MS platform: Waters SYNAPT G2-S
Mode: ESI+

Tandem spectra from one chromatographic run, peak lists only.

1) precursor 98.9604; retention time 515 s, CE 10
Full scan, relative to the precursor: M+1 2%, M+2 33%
peak_mz | Abund
--- | ---
81.8430 | 999

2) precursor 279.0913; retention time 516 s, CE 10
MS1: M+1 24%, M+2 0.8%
peak_mz | Abund
--- | ---
172.8605 | 107
173.0465 | 85
190.8689 | 435
199.0294 | 113
201.0385 | 223
201.0452 | 228
279.0882 | 999

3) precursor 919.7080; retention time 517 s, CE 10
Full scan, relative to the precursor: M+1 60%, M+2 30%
peak_mz | Abund
--- | ---
150.0772 | 141
255.9222 | 145
439.5248 | 214
735.9377 | 160
786.6234 | 160
890.0316 | 137
893.6989 | 239
899.7669 | 156
901.8099 | 172
919.7044 | 999

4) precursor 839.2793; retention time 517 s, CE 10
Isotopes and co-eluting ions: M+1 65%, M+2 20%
peak_mz | Abund
--- | ---
220.0538 | 60
305.2346 | 104
465.1676 | 46
535.7172 | 46
588.1827 | 69
592.6808 | 81
703.9069 | 73
722.4415 | 73
751.2665 | 63
839.2764 | 999

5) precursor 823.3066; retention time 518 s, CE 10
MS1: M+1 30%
peak_mz | Abund
--- | ---
163.1371 | 74
493.0537 | 113
521.2085 | 168
613.7848 | 78
679.2783 | 74
702.5206 | 90
742.3248 | 90
751.2908 | 152
762.0873 | 78
823.3099 | 999

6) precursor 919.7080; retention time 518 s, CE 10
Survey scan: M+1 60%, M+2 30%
peak_mz | Abund
--- | ---
106.1440 | 113
262.2556 | 113
485.7726 | 113
487.2680 | 113
493.7758 | 113
556.9227 | 158
727.1776 | 248
842.4006 | 143
883.5477 | 128
919.6980 | 999

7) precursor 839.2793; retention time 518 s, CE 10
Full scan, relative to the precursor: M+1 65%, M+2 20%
peak_mz | Abund
--- | ---
232.8722 | 19
495.5236 | 17
496.6922 | 19
614.4823 | 19
630.1356 | 23
737.8120 | 16
745.2153 | 22
767.2651 | 47
770.8105 | 16
839.2817 | 999

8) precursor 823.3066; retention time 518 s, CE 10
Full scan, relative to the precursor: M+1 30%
peak_mz | Abund
--- | ---
113.0595 | 26
472.6949 | 26
502.0838 | 40
533.6400 | 26
615.7806 | 32
691.4090 | 61
717.4612 | 26
799.9366 | 76
806.6763 | 55
823.3077 | 999

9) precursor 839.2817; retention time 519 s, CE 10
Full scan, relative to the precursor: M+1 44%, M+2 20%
peak_mz | Abund
--- | ---
69.0644 | 64
148.0724 | 43
149.9348 | 36
420.3130 | 32
437.9579 | 35
500.1170 | 45
612.2380 | 47
694.2387 | 30
774.9600 | 42
839.2798 | 999

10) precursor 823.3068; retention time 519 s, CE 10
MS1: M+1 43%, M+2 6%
peak_mz | Abund
--- | ---
171.1915 | 93
234.0676 | 68
419.3145 | 71
466.7813 | 47
468.4845 | 64
473.0789 | 40
703.5494 | 47
752.2852 | 114
820.7518 | 47
823.3087 | 999

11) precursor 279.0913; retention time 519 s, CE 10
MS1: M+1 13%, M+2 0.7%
peak_mz | Abund
--- | ---
123.1168 | 243
128.0594 | 283
135.1241 | 671
201.0421 | 247
201.0471 | 352
203.1631 | 514
233.7869 | 314
263.1659 | 257
272.2911 | 385
279.0888 | 999

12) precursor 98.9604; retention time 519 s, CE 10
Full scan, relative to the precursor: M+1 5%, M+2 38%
peak_mz | Abund
--- | ---
50.1720 | 875
60.4168 | 875
62.9754 | 999
71.8504 | 938
75.7080 | 875
78.2214 | 875

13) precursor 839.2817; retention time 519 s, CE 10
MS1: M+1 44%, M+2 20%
peak_mz | Abund
--- | ---
74.9804 | 49
473.4078 | 43
491.9643 | 29
558.2045 | 43
633.3765 | 48
651.7454 | 29
757.4236 | 35
776.7253 | 55
800.0240 | 35
839.2794 | 999

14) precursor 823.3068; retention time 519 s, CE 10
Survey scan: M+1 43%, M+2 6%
peak_mz | Abund
--- | ---
72.0509 | 75
120.8725 | 75
143.0532 | 87
445.2476 | 240
459.1283 | 83
473.1938 | 91
560.7341 | 83
643.9866 | 122
752.2958 | 102
823.3049 | 999

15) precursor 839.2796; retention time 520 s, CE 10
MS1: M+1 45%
peak_mz | Abund
--- | ---
87.8745 | 46
167.8900 | 91
280.7586 | 270
282.2077 | 62
393.1102 | 44
531.0931 | 44
596.4802 | 56
736.6895 | 82
823.3115 | 88
839.2812 | 999

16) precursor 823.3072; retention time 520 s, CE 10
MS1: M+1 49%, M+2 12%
peak_mz | Abund
--- | ---
124.8791 | 41
294.3021 | 38
413.1067 | 53
504.5834 | 50
542.3666 | 43
545.1025 | 43
628.8960 | 43
731.0634 | 45
752.2847 | 53
823.3051 | 999

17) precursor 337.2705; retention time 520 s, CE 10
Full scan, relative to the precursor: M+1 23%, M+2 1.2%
peak_mz | Abund
--- | ---
68.9064 | 148
73.0330 | 139
149.1267 | 222
156.8895 | 185
210.8637 | 166
225.9180 | 370
233.0431 | 148
245.2253 | 268
256.8129 | 176
337.2682 | 999

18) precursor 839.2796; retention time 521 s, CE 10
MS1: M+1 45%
peak_mz | Abund
--- | ---
66.9629 | 39
215.8178 | 34
256.8108 | 34
284.0202 | 36
311.0063 | 34
472.1952 | 36
516.1251 | 36
777.4697 | 36
831.6337 | 126
839.2839 | 999

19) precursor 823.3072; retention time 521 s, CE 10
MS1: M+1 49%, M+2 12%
peak_mz | Abund
--- | ---
98.9482 | 33
568.1905 | 62
624.8499 | 28
747.3527 | 48
751.2891 | 30
752.3497 | 34
779.4076 | 32
784.9207 | 34
786.4063 | 43
823.3083 | 999

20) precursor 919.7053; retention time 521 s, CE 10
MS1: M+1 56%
peak_mz | Abund
--- | ---
463.2473 | 53
496.8656 | 56
543.1572 | 63
561.8860 | 59
604.4575 | 156
643.9139 | 81
752.0293 | 66
777.2065 | 113
849.3036 | 66
919.7045 | 999

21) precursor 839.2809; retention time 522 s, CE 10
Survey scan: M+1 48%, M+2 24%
peak_mz | Abund
--- | ---
87.0221 | 56
422.6998 | 56
576.3073 | 149
646.4409 | 68
654.8709 | 95
733.4852 | 51
767.2827 | 56
815.6387 | 56
832.3755 | 49
839.2825 | 999

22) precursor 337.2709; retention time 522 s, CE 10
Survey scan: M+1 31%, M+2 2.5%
peak_mz | Abund
--- | ---
121.1004 | 314
196.8742 | 279
232.1124 | 407
252.1181 | 279
297.1947 | 174
321.3150 | 209
337.2678 | 999

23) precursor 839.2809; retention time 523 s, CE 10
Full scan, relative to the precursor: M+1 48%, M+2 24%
peak_mz | Abund
--- | ---
97.0264 | 70
169.9499 | 74
449.6567 | 79
559.3156 | 98
700.8951 | 74
704.2499 | 130
748.4415 | 125
773.5069 | 139
773.8668 | 88
839.2803 | 999

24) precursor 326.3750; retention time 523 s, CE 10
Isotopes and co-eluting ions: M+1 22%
peak_mz | Abund
--- | ---
68.0643 | 153
125.9585 | 265
131.0718 | 201
191.0749 | 194
245.8991 | 428
261.2541 | 296
285.8196 | 163
308.3449 | 184
319.1930 | 367
326.3770 | 999

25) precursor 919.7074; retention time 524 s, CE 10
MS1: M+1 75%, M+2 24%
peak_mz | Abund
--- | ---
63.9411 | 75
165.9846 | 60
648.4514 | 71
697.8234 | 60
797.0617 | 105
808.5726 | 60
864.7123 | 79
893.6938 | 60
894.6870 | 82
919.7039 | 999

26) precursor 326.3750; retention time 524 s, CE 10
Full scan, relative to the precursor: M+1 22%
peak_mz | Abund
--- | ---
66.9465 | 95
196.1469 | 146
202.8505 | 115
213.1246 | 102
226.9391 | 127
307.7158 | 115
326.3737 | 999

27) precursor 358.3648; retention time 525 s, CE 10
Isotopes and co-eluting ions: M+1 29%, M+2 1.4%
peak_mz | Abund
--- | ---
106.0855 | 59
130.8587 | 59
154.9982 | 51
224.2410 | 36
236.8085 | 39
283.2136 | 36
315.1981 | 69
321.9305 | 44
355.8707 | 44
358.3648 | 999

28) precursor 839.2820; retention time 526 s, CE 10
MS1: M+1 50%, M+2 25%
peak_mz | Abund
--- | ---
164.1063 | 319
165.7932 | 330
295.2018 | 217
580.2177 | 304
665.2104 | 217
746.3452 | 304
747.0838 | 290
758.0070 | 377
839.2786 | 999
839.2906 | 407

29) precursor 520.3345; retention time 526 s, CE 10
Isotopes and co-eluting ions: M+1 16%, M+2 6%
peak_mz | Abund
--- | ---
66.9689 | 306
71.9211 | 306
86.0977 | 387
124.9973 | 306
184.0723 | 999
185.0668 | 999
186.1685 | 306
275.1847 | 326
292.9532 | 306
387.0696 | 469

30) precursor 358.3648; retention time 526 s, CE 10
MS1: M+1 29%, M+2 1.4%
peak_mz | Abund
--- | ---
170.9388 | 121
214.2667 | 100
231.9372 | 256
241.1269 | 107
266.3349 | 107
270.1672 | 135
343.8703 | 582
358.3693 | 999

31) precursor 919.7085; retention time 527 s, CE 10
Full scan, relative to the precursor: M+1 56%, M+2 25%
peak_mz | Abund
--- | ---
379.0830 | 60
500.5033 | 58
519.5333 | 62
543.3780 | 39
554.3647 | 54
653.8495 | 52
706.2502 | 39
910.1674 | 81
914.3673 | 110
919.7041 | 999

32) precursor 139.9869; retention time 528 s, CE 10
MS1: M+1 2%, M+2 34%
peak_mz | Abund
--- | ---
51.8741 | 814
61.8831 | 777
65.3820 | 888
73.5407 | 777
75.2694 | 777
80.1388 | 777
83.0743 | 777
98.9612 | 999
100.9561 | 888

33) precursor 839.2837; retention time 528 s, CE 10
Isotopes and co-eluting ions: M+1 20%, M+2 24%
peak_mz | Abund
--- | ---
133.0999 | 470
193.0839 | 106
246.8493 | 106
537.5591 | 126
538.4623 | 139
727.0913 | 185
756.3879 | 132
778.1644 | 284
779.0950 | 304
839.2758 | 999

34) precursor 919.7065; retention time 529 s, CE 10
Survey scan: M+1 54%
peak_mz | Abund
--- | ---
497.5690 | 71
692.3574 | 211
754.8699 | 68
791.2870 | 82
835.3876 | 129
866.5052 | 404
877.4480 | 95
892.4659 | 116
911.6119 | 92
919.7023 | 999

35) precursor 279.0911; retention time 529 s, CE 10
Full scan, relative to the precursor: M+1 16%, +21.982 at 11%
peak_mz | Abund
--- | ---
65.0278 | 87
102.0989 | 87
109.1446 | 94
145.0993 | 112
173.0465 | 112
183.0301 | 131
201.0430 | 999
202.0494 | 144
204.0784 | 150
279.0910 | 888

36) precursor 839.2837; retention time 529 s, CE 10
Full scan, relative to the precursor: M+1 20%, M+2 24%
peak_mz | Abund
--- | ---
73.9630 | 250
326.7644 | 234
501.3507 | 812
651.2393 | 375
699.7371 | 281
718.2005 | 999
787.2094 | 359
790.0724 | 250
799.4617 | 453
839.2771 | 968

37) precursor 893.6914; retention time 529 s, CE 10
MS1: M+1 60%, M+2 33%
peak_mz | Abund
--- | ---
117.9601 | 325
219.2538 | 366
355.9758 | 358
498.4636 | 275
515.7990 | 450
552.9926 | 250
613.2059 | 275
854.6997 | 391
870.2832 | 558
893.6823 | 999

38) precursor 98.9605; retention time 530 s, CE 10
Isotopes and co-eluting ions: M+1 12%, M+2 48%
peak_mz | Abund
--- | ---
73.8951 | 749
88.7599 | 999

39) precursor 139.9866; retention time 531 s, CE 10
peak_mz | Abund
--- | ---
76.4769 | 999
117.2053 | 817

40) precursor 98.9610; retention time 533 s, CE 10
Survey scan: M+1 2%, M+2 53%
peak_mz | Abund
--- | ---
67.6892 | 932
68.3416 | 932
75.1863 | 999
81.5579 | 999

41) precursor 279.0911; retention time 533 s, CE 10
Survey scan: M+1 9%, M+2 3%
peak_mz | Abund
--- | ---
68.0997 | 69
171.0330 | 189
174.0558 | 173
188.9112 | 129
201.0434 | 797
213.8877 | 152
220.9820 | 460
236.9944 | 69
237.0082 | 184
279.0900 | 999

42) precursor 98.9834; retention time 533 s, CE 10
peak_mz | Abund
--- | ---
50.8114 | 278
60.6642 | 202
60.9849 | 607
66.2808 | 341
66.9549 | 202
68.9418 | 607
77.8056 | 645
80.8613 | 278
89.2339 | 303
96.6551 | 999

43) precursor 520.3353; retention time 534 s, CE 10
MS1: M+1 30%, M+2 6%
peak_mz | Abund
--- | ---
76.0130 | 133
184.0672 | 352
184.0715 | 784
185.0683 | 189
225.2583 | 117
253.7185 | 164
310.1642 | 123
477.7819 | 291
502.6959 | 128
520.3295 | 999

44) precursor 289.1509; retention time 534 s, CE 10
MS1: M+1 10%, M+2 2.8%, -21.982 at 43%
peak_mz | Abund
--- | ---
119.0491 | 999
190.9263 | 522
199.1463 | 477
289.1510 | 418

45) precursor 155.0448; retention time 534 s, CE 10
peak_mz | Abund
--- | ---
59.4048 | 856
70.4167 | 999
73.9792 | 974
87.0937 | 802
111.9805 | 802
121.3574 | 859

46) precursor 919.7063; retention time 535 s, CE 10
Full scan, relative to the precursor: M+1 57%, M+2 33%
peak_mz | Abund
--- | ---
238.7641 | 151
338.7707 | 151
434.7594 | 138
536.5646 | 180
558.4546 | 151
580.6714 | 197
661.0908 | 134
911.7916 | 268
919.7034 | 911
919.7170 | 999

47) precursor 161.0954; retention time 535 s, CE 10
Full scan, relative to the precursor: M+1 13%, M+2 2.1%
peak_mz | Abund
--- | ---
77.0910 | 483
131.0488 | 999
139.8455 | 483
161.0961 | 999

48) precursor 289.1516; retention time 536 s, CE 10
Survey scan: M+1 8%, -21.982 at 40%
peak_mz | Abund
--- | ---
85.8773 | 646
99.1331 | 411
139.8537 | 411
249.0436 | 999

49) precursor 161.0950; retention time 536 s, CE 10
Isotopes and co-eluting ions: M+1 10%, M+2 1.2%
peak_mz | Abund
--- | ---
50.0211 | 514
60.9267 | 271
64.0849 | 846
70.9201 | 259
86.0424 | 425
118.0396 | 311
121.9681 | 466
127.0524 | 259
133.0597 | 348
133.0649 | 999

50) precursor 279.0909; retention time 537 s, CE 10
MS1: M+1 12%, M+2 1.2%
peak_mz | Abund
--- | ---
109.1015 | 299
113.8650 | 200
126.0843 | 200
128.0653 | 266
133.0609 | 191
201.0431 | 624
202.0530 | 208
241.0687 | 999
241.8862 | 225
279.0912 | 832

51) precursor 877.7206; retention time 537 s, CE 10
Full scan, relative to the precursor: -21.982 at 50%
peak_mz | Abund
--- | ---
238.9949 | 320
334.1255 | 300
403.4592 | 300
524.2102 | 480
543.4753 | 579
563.4496 | 500
621.4809 | 999
716.6025 | 320
797.2507 | 659
877.7181 | 819

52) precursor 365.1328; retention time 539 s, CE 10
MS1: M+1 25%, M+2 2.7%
peak_mz | Abund
--- | ---
86.0932 | 999
96.0269 | 185
113.0581 | 185
137.1404 | 716
172.9918 | 197
173.0090 | 197
247.0683 | 814
343.9066 | 210
346.8146 | 222
365.1367 | 520

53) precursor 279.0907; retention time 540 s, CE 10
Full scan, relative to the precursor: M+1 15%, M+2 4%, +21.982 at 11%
peak_mz | Abund
--- | ---
58.0638 | 146
154.0772 | 99
170.8669 | 157
179.0855 | 192
183.0329 | 116
201.0435 | 769
213.0333 | 216
219.0499 | 152
241.0622 | 257
279.0900 | 999

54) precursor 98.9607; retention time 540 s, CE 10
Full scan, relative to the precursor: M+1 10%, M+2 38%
peak_mz | Abund
--- | ---
70.3852 | 937
74.6393 | 999
81.1790 | 937
84.4608 | 937

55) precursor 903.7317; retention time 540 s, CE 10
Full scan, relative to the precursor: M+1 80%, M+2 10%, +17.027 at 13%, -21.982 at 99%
peak_mz | Abund
--- | ---
307.1565 | 283
323.3729 | 378
527.2869 | 270
602.5157 | 351
623.4928 | 446
666.2232 | 310
688.6182 | 297
708.0468 | 378
820.3887 | 446
903.7318 | 999

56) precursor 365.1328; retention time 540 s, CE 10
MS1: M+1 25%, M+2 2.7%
peak_mz | Abund
--- | ---
68.9101 | 285
76.9451 | 306
80.0863 | 306
108.1393 | 428
122.8604 | 306
173.1988 | 326
177.1441 | 285
201.7734 | 530
347.1281 | 306
365.1370 | 999

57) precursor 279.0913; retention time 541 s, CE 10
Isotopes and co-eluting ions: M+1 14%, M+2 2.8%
peak_mz | Abund
--- | ---
117.0681 | 260
149.9069 | 321
154.0766 | 295
167.8571 | 200
184.0325 | 208
201.0445 | 373
235.2386 | 200
239.1029 | 200
265.1725 | 200
279.0878 | 999

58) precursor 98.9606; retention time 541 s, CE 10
peak_mz | Abund
--- | ---
66.0042 | 608
73.6386 | 999
87.2528 | 652

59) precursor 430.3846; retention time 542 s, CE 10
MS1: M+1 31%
peak_mz | Abund
--- | ---
112.9996 | 123
169.0365 | 115
261.1102 | 103
277.0780 | 57
311.2912 | 999
312.2987 | 601
314.1978 | 52
370.8909 | 80
399.4233 | 54
430.3860 | 421

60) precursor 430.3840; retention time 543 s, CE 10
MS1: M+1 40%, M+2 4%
peak_mz | Abund
--- | ---
169.0242 | 336
200.0634 | 250
202.8833 | 269
311.2864 | 970
311.2984 | 971
311.3065 | 274
312.2896 | 336
332.8383 | 288
420.8524 | 259
430.3851 | 999

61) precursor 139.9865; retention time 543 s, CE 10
peak_mz | Abund
--- | ---
83.1683 | 60
87.3641 | 56
98.9577 | 135
107.5581 | 56
109.2949 | 68
115.7025 | 64
123.9439 | 999
136.8653 | 56

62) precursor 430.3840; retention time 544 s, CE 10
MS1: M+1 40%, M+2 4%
peak_mz | Abund
--- | ---
79.0531 | 125
80.0667 | 111
163.1472 | 162
199.9182 | 147
274.0398 | 111
311.2852 | 520
311.2934 | 999
313.7329 | 118
397.2604 | 221
430.3870 | 494

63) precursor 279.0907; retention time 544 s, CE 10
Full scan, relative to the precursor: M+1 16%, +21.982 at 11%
peak_mz | Abund
--- | ---
77.0383 | 452
171.0342 | 157
183.0329 | 192
194.9731 | 103
195.0551 | 280
201.0419 | 999
201.0473 | 798
201.9586 | 103
202.0466 | 288
279.0868 | 833

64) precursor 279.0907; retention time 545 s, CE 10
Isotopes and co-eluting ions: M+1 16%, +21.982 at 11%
peak_mz | Abund
--- | ---
129.0667 | 244
131.8836 | 171
147.1143 | 122
173.0464 | 144
201.0389 | 149
201.0459 | 872
218.8713 | 201
262.1911 | 295
277.0992 | 187
279.0899 | 999

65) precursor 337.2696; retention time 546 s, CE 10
peak_mz | Abund
--- | ---
140.8323 | 567
158.9954 | 540
163.0050 | 536
171.8279 | 513
201.1250 | 810
251.1597 | 594
261.1801 | 513
261.8055 | 405
292.2314 | 999
321.3111 | 621

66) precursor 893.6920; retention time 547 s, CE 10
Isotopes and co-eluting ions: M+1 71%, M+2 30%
peak_mz | Abund
--- | ---
339.2816 | 117
347.0202 | 54
562.6427 | 64
746.7633 | 87
776.6765 | 48
786.8298 | 46
801.6132 | 56
868.8069 | 48
874.6141 | 61
893.6871 | 999

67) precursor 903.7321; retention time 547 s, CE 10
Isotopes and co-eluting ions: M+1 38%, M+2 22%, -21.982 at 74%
peak_mz | Abund
--- | ---
98.0675 | 66
205.8323 | 66
232.8081 | 71
611.0644 | 71
747.4659 | 95
867.4032 | 66
872.3928 | 114
877.4193 | 71
885.5959 | 71
903.7328 | 999

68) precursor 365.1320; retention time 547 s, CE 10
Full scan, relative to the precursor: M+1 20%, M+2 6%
peak_mz | Abund
--- | ---
65.9991 | 54
124.0575 | 57
124.0768 | 72
183.1748 | 57
233.0088 | 68
241.0288 | 104
268.1487 | 100
270.0419 | 72
328.1571 | 68
365.1313 | 999

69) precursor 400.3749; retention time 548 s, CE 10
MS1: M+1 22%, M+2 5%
peak_mz | Abund
--- | ---
123.0131 | 73
210.8499 | 73
227.0407 | 160
283.2497 | 160
288.6976 | 78
311.2910 | 988
311.3024 | 223
362.7776 | 73
363.1434 | 92
400.3717 | 999

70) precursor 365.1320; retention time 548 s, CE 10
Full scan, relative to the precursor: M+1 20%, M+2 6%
peak_mz | Abund
--- | ---
76.0906 | 101
107.1099 | 101
110.1392 | 94
117.0330 | 101
128.1224 | 94
174.2214 | 101
210.0299 | 121
230.7646 | 121
252.7833 | 108
365.1331 | 999

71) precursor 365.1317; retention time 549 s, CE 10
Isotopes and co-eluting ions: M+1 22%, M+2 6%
peak_mz | Abund
--- | ---
104.9406 | 126
122.0968 | 139
139.9631 | 78
180.8210 | 70
250.1718 | 110
282.1231 | 94
350.6945 | 88
356.8293 | 75
361.4442 | 80
365.1324 | 999

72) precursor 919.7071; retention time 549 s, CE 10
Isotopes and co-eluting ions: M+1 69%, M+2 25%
peak_mz | Abund
--- | ---
199.9143 | 87
418.6613 | 47
434.9763 | 57
456.0240 | 57
576.4749 | 55
614.3643 | 51
723.7322 | 53
774.0535 | 49
893.6962 | 70
919.7039 | 999

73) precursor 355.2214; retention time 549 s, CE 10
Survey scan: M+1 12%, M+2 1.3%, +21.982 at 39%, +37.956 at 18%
peak_mz | Abund
--- | ---
75.9401 | 535
80.0928 | 500
102.1154 | 500
130.0675 | 678
200.0751 | 571
228.8298 | 535
254.8375 | 856
299.9229 | 999
324.9844 | 571
327.9270 | 856

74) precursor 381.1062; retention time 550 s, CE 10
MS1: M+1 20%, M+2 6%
peak_mz | Abund
--- | ---
122.0493 | 174
204.1989 | 163
261.1877 | 163
270.0970 | 767
276.2070 | 407
306.1002 | 186
381.1014 | 999

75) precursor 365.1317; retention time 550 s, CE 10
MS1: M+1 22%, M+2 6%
peak_mz | Abund
--- | ---
92.9749 | 18
196.0728 | 53
196.9186 | 19
197.0610 | 37
221.0522 | 43
227.0268 | 19
286.2596 | 62
309.1384 | 27
327.3737 | 19
365.1355 | 999

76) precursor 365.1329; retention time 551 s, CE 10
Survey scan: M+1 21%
peak_mz | Abund
--- | ---
145.9773 | 51
168.8887 | 76
182.1597 | 55
195.8756 | 58
203.0534 | 51
228.8983 | 50
296.1688 | 50
305.0957 | 58
330.3170 | 53
365.1312 | 999

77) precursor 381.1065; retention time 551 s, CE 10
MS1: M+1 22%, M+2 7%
peak_mz | Abund
--- | ---
72.9384 | 410
74.9583 | 365
143.8567 | 433
304.9000 | 463
329.3483 | 341
337.1591 | 365
381.1091 | 999

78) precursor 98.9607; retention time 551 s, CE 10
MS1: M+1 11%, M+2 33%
peak_mz | Abund
--- | ---
64.8334 | 749
73.5839 | 999

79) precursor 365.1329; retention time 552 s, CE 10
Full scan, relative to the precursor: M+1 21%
peak_mz | Abund
--- | ---
120.8856 | 34
199.1927 | 31
298.1387 | 34
298.7159 | 34
316.0749 | 31
365.1333 | 999

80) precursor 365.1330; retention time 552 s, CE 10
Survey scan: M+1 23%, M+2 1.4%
peak_mz | Abund
--- | ---
168.0548 | 62
171.7923 | 85
226.2380 | 68
284.8266 | 59
289.8699 | 74
301.3090 | 53
321.1803 | 45
323.1396 | 44
334.8033 | 49
365.1324 | 999

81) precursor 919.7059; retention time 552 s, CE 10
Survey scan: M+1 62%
peak_mz | Abund
--- | ---
462.7517 | 56
624.9877 | 38
630.0820 | 36
646.5057 | 39
781.2621 | 40
796.1465 | 35
827.9129 | 34
853.5499 | 33
891.9202 | 37
919.7020 | 999

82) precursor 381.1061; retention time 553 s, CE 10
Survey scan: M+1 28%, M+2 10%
peak_mz | Abund
--- | ---
60.0411 | 666
72.9114 | 583
75.0874 | 666
113.9000 | 583
164.8093 | 624
168.8546 | 874
171.0999 | 999
184.0440 | 583
247.9388 | 748
381.1057 | 791

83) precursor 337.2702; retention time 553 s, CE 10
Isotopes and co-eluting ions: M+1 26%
peak_mz | Abund
--- | ---
101.9334 | 466
196.9781 | 500
255.3005 | 999
324.7067 | 466

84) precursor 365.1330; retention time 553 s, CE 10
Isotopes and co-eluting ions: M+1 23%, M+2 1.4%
peak_mz | Abund
--- | ---
77.9166 | 71
119.0483 | 76
143.1859 | 90
182.0935 | 109
196.8477 | 76
248.1431 | 85
266.0043 | 66
284.9005 | 90
365.1331 | 999

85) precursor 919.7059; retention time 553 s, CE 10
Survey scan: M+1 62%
peak_mz | Abund
--- | ---
334.8402 | 28
588.8688 | 39
611.6265 | 58
714.4978 | 39
811.5663 | 84
816.9691 | 95
863.2013 | 40
881.7803 | 28
914.7646 | 46
919.7008 | 999

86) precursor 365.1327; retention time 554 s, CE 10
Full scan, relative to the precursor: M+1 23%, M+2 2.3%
peak_mz | Abund
--- | ---
88.0526 | 126
125.0302 | 57
133.1592 | 59
179.9514 | 92
239.2607 | 139
276.0795 | 69
282.8731 | 129
289.7440 | 77
326.0709 | 82
365.1338 | 999

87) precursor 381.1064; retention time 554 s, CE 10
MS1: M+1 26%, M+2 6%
peak_mz | Abund
--- | ---
97.8988 | 375
169.9726 | 350
170.2092 | 350
177.1295 | 350
269.0861 | 999
276.1870 | 350
325.1539 | 524
330.8571 | 350
351.9895 | 375

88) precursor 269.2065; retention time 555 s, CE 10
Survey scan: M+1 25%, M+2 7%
peak_mz | Abund
--- | ---
143.0846 | 312
165.0678 | 280
184.0281 | 263
197.1310 | 263
213.9979 | 316
241.0636 | 316
253.0637 | 316
269.2084 | 999

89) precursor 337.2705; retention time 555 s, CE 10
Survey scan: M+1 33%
peak_mz | Abund
--- | ---
58.0728 | 113
58.9203 | 113
107.0826 | 121
117.0681 | 152
176.9667 | 193
191.1760 | 137
204.0865 | 201
207.9523 | 999
223.0031 | 153
337.2723 | 919

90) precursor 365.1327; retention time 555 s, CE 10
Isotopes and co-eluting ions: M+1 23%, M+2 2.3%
peak_mz | Abund
--- | ---
55.9084 | 14
92.0699 | 14
194.8766 | 14
215.0239 | 14
235.0454 | 15
243.0969 | 17
325.1422 | 54
327.1784 | 37
365.1329 | 999

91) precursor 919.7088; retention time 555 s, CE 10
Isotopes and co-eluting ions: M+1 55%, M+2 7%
peak_mz | Abund
--- | ---
114.8636 | 84
143.1171 | 112
497.7947 | 103
598.6061 | 43
636.2448 | 64
663.4084 | 54
673.3185 | 43
744.5535 | 51
790.4907 | 49
919.7020 | 999

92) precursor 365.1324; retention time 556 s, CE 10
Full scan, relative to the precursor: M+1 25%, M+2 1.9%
peak_mz | Abund
--- | ---
66.0574 | 56
122.9451 | 61
159.0987 | 56
243.0958 | 106
294.0545 | 50
304.2852 | 61
311.6927 | 50
320.1592 | 50
326.9690 | 50
365.1329 | 999

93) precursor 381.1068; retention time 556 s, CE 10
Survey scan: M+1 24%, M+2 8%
peak_mz | Abund
--- | ---
112.9086 | 385
162.1239 | 633
275.0157 | 578
344.3833 | 468
361.1368 | 385
365.8982 | 440
381.1058 | 999

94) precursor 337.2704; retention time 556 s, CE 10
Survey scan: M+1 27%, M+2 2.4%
peak_mz | Abund
--- | ---
91.9757 | 509
98.9831 | 827
124.9670 | 482
185.0073 | 930
198.0170 | 655
227.0611 | 999
245.0937 | 655
256.7354 | 482
258.8185 | 930
265.2722 | 482

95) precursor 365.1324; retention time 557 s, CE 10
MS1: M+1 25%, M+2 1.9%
peak_mz | Abund
--- | ---
174.9028 | 80
238.7887 | 80
321.2914 | 80
328.0885 | 178
365.1291 | 999

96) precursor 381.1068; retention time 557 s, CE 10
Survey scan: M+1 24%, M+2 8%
peak_mz | Abund
--- | ---
55.0652 | 333
91.0522 | 666
193.8437 | 452
218.8363 | 999
239.7703 | 357
282.8254 | 523
340.1437 | 666
376.1161 | 357
381.1083 | 595

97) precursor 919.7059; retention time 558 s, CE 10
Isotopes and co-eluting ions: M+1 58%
peak_mz | Abund
--- | ---
217.0973 | 35
590.4680 | 52
603.5255 | 96
604.0508 | 52
763.7818 | 42
770.8953 | 65
893.6666 | 39
893.7262 | 39
919.7005 | 999
919.7178 | 292

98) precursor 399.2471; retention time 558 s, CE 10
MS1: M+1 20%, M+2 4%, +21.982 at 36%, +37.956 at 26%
peak_mz | Abund
--- | ---
98.9831 | 189
143.0096 | 243
179.9807 | 44
199.0703 | 701
240.9414 | 69
283.2589 | 64
299.1610 | 999
300.1584 | 132
301.0601 | 49
399.2429 | 535

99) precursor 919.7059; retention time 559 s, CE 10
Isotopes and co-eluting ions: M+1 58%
peak_mz | Abund
--- | ---
373.2114 | 63
514.0141 | 31
537.1870 | 48
727.3454 | 32
795.7274 | 37
848.2902 | 36
894.7043 | 49
907.7766 | 31
909.4140 | 71
919.7029 | 999

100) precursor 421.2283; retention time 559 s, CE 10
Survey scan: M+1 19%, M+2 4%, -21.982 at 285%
peak_mz | Abund
--- | ---
247.0690 | 35
266.2557 | 51
287.1134 | 30
301.8037 | 48
321.1442 | 68
338.9276 | 39
377.2025 | 29
381.0982 | 36
391.2234 | 47
421.2268 | 999
